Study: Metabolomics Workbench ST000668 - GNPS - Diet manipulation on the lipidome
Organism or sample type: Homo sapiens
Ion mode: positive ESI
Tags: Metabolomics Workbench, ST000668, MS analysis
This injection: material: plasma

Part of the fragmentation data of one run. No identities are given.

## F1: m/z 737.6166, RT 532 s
632.632 (999), 737.617 (808), 701.548 (459), 650.646 (269), 724.621 (217), 59.062 (209), 264.268 (152), 88.113 (127), 614.623 (85), 620.641 (76), 656.650 (72), 278.285 (62), 656.579 (51), 369.352 (45)

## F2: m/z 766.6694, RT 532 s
737.617 (999), 632.633 (698), 737.749 (528), 701.546 (304), 766.671 (198), 650.641 (194), 724.616 (167), 620.635 (72), 614.620 (66), 264.269 (66), 724.737 (65), 278.282 (59), 656.651 (58), 656.578 (56)

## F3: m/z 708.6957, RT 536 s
708.697 (999), 672.625 (681), 59.063 (152), 632.631 (28)

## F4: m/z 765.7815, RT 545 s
722.713 (999), 686.639 (842), 765.777 (187), 646.645 (56), 722.501 (52), 722.614 (50), 102.128 (49), 722.570 (27), 580.533 (24)

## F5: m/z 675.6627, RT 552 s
640.626 (999), 360.352 (307), 675.664 (167), 658.638 (23)

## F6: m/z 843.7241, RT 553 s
680.620 (999), 843.726 (564), 684.617 (195), 184.073 (177), 411.345 (67), 467.408 (58), 439.376 (35), 551.500 (21)

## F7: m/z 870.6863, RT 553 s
843.725 (999), 870.696 (802), 680.620 (735), 184.072 (338), 684.617 (149), 411.344 (39), 783.574 (38), 467.403 (29), 439.376 (22)

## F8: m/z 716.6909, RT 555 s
716.689 (999), 703.694 (986), 59.063 (677), 710.628 (432), 640.625 (123), 411.347 (92), 437.360 (87), 703.567 (73), 369.350 (66), 577.517 (41), 687.568 (40), 521.453 (35), 549.485 (33), 465.395 (33)

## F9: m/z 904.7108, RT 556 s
878.696 (999), 904.712 (614), 829.706 (285), 184.072 (192), 716.687 (101), 887.568 (54), 703.691 (47), 415.139 (23)

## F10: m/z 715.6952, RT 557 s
681.622 (999), 696.590 (363), 369.350 (267), 639.618 (56), 311.218 (25)

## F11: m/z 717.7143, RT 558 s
681.621 (999), 696.589 (403), 59.063 (230), 369.350 (208), 639.619 (75), 715.682 (32), 715.566 (22), 311.221 (22)

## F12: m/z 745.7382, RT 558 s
681.622 (999), 717.697 (411), 696.591 (324), 88.113 (215), 369.350 (163), 745.742 (118), 639.620 (56), 717.586 (53), 184.071 (47), 715.683 (30), 715.585 (21)

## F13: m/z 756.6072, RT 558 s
681.622 (999), 756.602 (753), 696.584 (534), 717.692 (470), 369.352 (194), 745.738 (153), 355.251 (68), 639.615 (66), 745.592 (66), 184.073 (65), 715.582 (62), 717.590 (49), 373.262 (44), 745.767 (38)

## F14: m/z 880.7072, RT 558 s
880.712 (999), 756.605 (460), 681.622 (457), 696.587 (299), 717.696 (219), 184.073 (203), 745.736 (106), 369.349 (68), 355.252 (65), 639.621 (28), 373.264 (24), 717.581 (20), 745.632 (19), 640.628 (15)

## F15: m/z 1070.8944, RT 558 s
413.266 (999), 680.621 (867), 1070.894 (725), 880.712 (699), 681.624 (169), 756.603 (156), 696.588 (110), 886.741 (85), 717.695 (83), 184.073 (50), 745.743 (42), 869.720 (38), 613.481 (23)

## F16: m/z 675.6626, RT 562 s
640.625 (999), 360.351 (498), 675.662 (209), 642.278 (135), 642.475 (79), 658.638 (70), 641.688 (69), 642.068 (47), 642.666 (47), 641.911 (45), 642.109 (39), 638.578 (35), 642.877 (35), 664.645 (31)

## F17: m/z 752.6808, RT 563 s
640.627 (999), 723.640 (185), 360.351 (131), 752.689 (60), 88.113 (24)

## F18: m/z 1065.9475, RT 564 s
906.727 (999), 391.284 (595), 640.626 (355), 906.256 (332), 888.760 (323), 675.662 (144), 1065.937 (137), 184.072 (79), 762.595 (79), 149.022 (70), 591.495 (65), 589.477 (65), 762.654 (52), 429.086 (49)

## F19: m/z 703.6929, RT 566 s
680.619 (999), 687.566 (221), 703.691 (177), 369.350 (42), 184.073 (25)

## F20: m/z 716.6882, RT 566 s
680.619 (999), 703.692 (269), 687.565 (212), 59.062 (95), 716.687 (87), 703.573 (71), 184.073 (44), 369.352 (31), 703.537 (20)

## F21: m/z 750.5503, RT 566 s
680.619 (999), 703.692 (253), 687.562 (237), 716.690 (154), 750.556 (142), 88.113 (87), 703.565 (62), 575.505 (21), 369.349 (20)

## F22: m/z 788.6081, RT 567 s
760.582 (999), 788.613 (692), 184.073 (360), 750.672 (124), 680.620 (110), 491.409 (41), 750.555 (36), 573.486 (32), 493.424 (28), 185.076 (26), 687.567 (25), 703.695 (24), 601.516 (21), 771.643 (21)

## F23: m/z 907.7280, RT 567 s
788.612 (999), 907.732 (835), 788.669 (565), 760.581 (508), 184.073 (321), 750.670 (64), 491.407 (62), 680.619 (56), 493.423 (43), 573.482 (41), 517.422 (33), 599.503 (27), 545.456 (26), 185.077 (25)

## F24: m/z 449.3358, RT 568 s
413.265 (999), 59.063 (625), 449.335 (174), 279.092 (136), 219.055 (90), 149.023 (83), 301.143 (73), 195.018 (71), 130.157 (65), 237.064 (64), 177.042 (56), 195.054 (50), 237.099 (40), 219.091 (34)

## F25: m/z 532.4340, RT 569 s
413.266 (999), 478.388 (930), 515.409 (436), 143.015 (283), 279.099 (160), 449.331 (159), 329.213 (133), 532.432 (91), 301.138 (86), 195.021 (84), 219.053 (49), 55.019 (39), 177.047 (33), 219.086 (30)

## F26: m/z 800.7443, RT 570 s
786.599 (999), 184.072 (277), 782.564 (262), 782.731 (61), 369.350 (51), 663.566 (37), 708.632 (29)

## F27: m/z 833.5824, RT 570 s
786.597 (999), 782.569 (231), 184.073 (168), 800.670 (111), 782.739 (94), 833.587 (55), 369.352 (42), 708.633 (40), 264.268 (39), 502.500 (37), 800.758 (20)

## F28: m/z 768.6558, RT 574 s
758.566 (999), 184.072 (327), 743.612 (182), 738.656 (144), 768.667 (45), 579.532 (39), 465.391 (38), 439.376 (29), 549.485 (23), 726.667 (22), 577.509 (22), 721.625 (21)

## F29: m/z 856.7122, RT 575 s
856.712 (999), 784.584 (982), 758.567 (759), 184.072 (421), 743.614 (125), 779.666 (111), 738.656 (90), 744.618 (80), 768.599 (51), 768.658 (45), 579.532 (29), 762.633 (25), 465.391 (22)

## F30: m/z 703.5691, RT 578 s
143.017 (999), 668.655 (811), 184.073 (539), 329.212 (530), 515.406 (501), 532.427 (282), 515.433 (278), 161.019 (191), 125.000 (126), 532.374 (87), 149.020 (69), 533.480 (44)

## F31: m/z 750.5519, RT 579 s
703.574 (999), 515.411 (910), 184.073 (849), 329.216 (494), 750.547 (476), 668.652 (448), 88.113 (353), 143.014 (220), 703.705 (218), 532.436 (126), 703.657 (116), 750.561 (116), 532.379 (101), 532.460 (76)

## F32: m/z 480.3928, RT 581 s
149.022 (999), 88.113 (659), 195.016 (615), 195.053 (579), 177.042 (561), 279.095 (468), 219.085 (442), 279.225 (324), 219.056 (307), 237.066 (298), 89.116 (238), 177.005 (224), 480.396 (195), 237.095 (174)

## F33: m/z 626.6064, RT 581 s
536.433 (999), 444.373 (237), 353.340 (225), 145.100 (111), 507.512 (111), 157.100 (108), 279.090 (100), 626.614 (93), 195.050 (88), 219.054 (87), 183.116 (78), 159.115 (78), 267.210 (71), 375.297 (67)

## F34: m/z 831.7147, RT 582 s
795.644 (999), 801.678 (939), 831.708 (752), 184.072 (323), 536.436 (95), 59.063 (75), 507.513 (35), 444.371 (24), 626.605 (22), 801.555 (22), 801.593 (22), 353.340 (20)

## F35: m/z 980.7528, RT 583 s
963.725 (999), 860.729 (805), 549.486 (771), 980.752 (330), 840.702 (285), 843.704 (123), 291.231 (120), 655.491 (118), 601.517 (115), 575.504 (91), 831.705 (52), 573.485 (40), 577.518 (36), 795.641 (34)

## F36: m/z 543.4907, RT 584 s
149.023 (999), 391.281 (276), 167.033 (171), 279.157 (93), 191.070 (79), 436.335 (76), 209.082 (62), 543.487 (54)

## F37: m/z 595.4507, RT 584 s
149.023 (999), 391.282 (551), 167.033 (214), 279.157 (209), 209.080 (193), 436.343 (138), 191.070 (128), 543.496 (121), 543.458 (62), 535.432 (51), 133.099 (38), 157.099 (38), 123.120 (34), 543.506 (31)

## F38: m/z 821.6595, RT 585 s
758.565 (999), 821.657 (887), 184.072 (246), 723.625 (72), 369.349 (43), 391.280 (22)

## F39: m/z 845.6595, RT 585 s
821.658 (999), 758.565 (622), 845.657 (261), 184.072 (53), 723.630 (35), 369.349 (22)

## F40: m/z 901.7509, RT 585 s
821.658 (999), 758.564 (609), 845.657 (446), 845.731 (228), 901.754 (148), 184.072 (33), 828.779 (31), 723.626 (28)

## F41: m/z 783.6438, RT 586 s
778.680 (999), 783.636 (531), 743.620 (261), 778.759 (190), 479.408 (138), 184.073 (136), 481.421 (115), 507.436 (105), 577.513 (96), 535.471 (94), 761.632 (91), 519.441 (82), 563.499 (73), 491.338 (72)

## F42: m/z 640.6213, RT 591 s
429.370 (999), 515.412 (831), 367.352 (683), 640.622 (573), 143.015 (572), 165.092 (506), 353.341 (348), 329.217 (332), 521.533 (294), 532.438 (235), 429.327 (211), 161.025 (204), 429.233 (169), 381.376 (132)

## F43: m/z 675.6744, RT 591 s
640.627 (999), 367.359 (740), 515.409 (625), 429.371 (618), 658.640 (519), 521.525 (485), 353.340 (334), 329.216 (245), 143.016 (194), 338.341 (186), 395.384 (135), 165.089 (129), 381.371 (118), 532.434 (70)

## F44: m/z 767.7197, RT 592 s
493.423 (999), 467.408 (683), 577.516 (536), 521.454 (468), 494.427 (435), 549.486 (306), 578.519 (274), 468.410 (274), 522.457 (232), 495.438 (203), 523.471 (198), 550.489 (126), 496.442 (85), 524.473 (80)

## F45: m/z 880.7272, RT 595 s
873.691 (999), 880.722 (234), 862.751 (103), 862.693 (42), 833.731 (37), 830.715 (30), 575.496 (27), 197.079 (25), 818.716 (22)

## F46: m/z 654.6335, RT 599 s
478.389 (999), 654.630 (370), 381.372 (183), 535.541 (182), 395.386 (149), 367.351 (86)

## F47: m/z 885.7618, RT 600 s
573.486 (999), 870.750 (863), 599.501 (556), 885.750 (473), 853.721 (221), 575.501 (161), 597.485 (94), 59.063 (78), 571.469 (55), 601.515 (32), 835.712 (24), 868.739 (22)

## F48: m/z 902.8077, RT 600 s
885.669 (999), 885.753 (196), 870.748 (134), 573.483 (87), 599.500 (61), 902.799 (58), 853.725 (33)

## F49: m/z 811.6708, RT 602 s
806.721 (999), 811.673 (591), 547.470 (196), 509.455 (193), 561.487 (156), 507.440 (121), 533.455 (104), 184.073 (91), 535.471 (85), 806.566 (80), 563.502 (80), 521.454 (75), 575.501 (49), 589.515 (34)

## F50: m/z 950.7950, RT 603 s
876.709 (999), 928.735 (334), 950.796 (268), 928.821 (193), 88.113 (35), 911.725 (27)

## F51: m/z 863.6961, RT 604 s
858.750 (999), 863.701 (513), 561.485 (460), 799.672 (294), 599.500 (208), 841.719 (105), 587.500 (101), 573.484 (89), 559.471 (54), 563.500 (38), 601.516 (36), 603.532 (22), 197.080 (21)

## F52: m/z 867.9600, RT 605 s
863.701 (999), 858.750 (939), 561.484 (276), 799.674 (268), 599.499 (142), 841.726 (96), 573.485 (84), 587.502 (61), 559.470 (47), 197.080 (43), 563.498 (33), 552.500 (26), 601.517 (25), 603.533 (22)

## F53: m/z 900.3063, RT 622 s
601.515 (999), 602.522 (666), 603.528 (640), 600.506 (498), 883.765 (389), 599.502 (279), 900.310 (200), 578.521 (191), 882.760 (152), 604.536 (142), 577.515 (141), 626.521 (109), 579.524 (109), 627.525 (94)

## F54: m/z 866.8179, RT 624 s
860.767 (999), 563.501 (398), 561.486 (256), 601.517 (220), 587.502 (195), 575.502 (190), 866.808 (181), 603.532 (67), 589.515 (66), 843.743 (54), 573.488 (38), 842.830 (27), 88.113 (26), 577.517 (25)

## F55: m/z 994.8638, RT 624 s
994.876 (999), 866.726 (670), 860.767 (287), 866.807 (213), 88.113 (152), 563.503 (67), 601.516 (52), 561.485 (51), 575.500 (39), 587.502 (33), 603.533 (25), 843.744 (15), 589.519 (14), 577.515 (14)

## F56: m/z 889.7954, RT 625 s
886.783 (999), 889.794 (496), 601.517 (372), 589.517 (356), 575.501 (216), 587.500 (203), 577.516 (187), 599.501 (187), 869.758 (109), 868.842 (97), 591.532 (81), 59.063 (69), 603.533 (45), 613.517 (41)

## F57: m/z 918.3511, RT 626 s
918.347 (999), 613.889 (824), 614.898 (212), 612.885 (201), 611.927 (26), 915.400 (25), 615.894 (20), 892.826 (18), 615.511 (17)

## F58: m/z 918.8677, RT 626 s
613.890 (999), 614.894 (623), 612.885 (71), 88.113 (34), 615.899 (32)

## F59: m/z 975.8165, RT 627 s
932.859 (999), 614.893 (667), 613.889 (631), 919.353 (532), 975.819 (317), 918.346 (133), 932.766 (123), 918.844 (44), 612.882 (35), 119.027 (31), 615.898 (31), 654.557 (27)

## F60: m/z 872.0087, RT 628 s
575.501 (999), 549.485 (629), 577.517 (372), 551.502 (354), 848.762 (203), 603.531 (169), 547.470 (26), 313.271 (22), 239.235 (20)
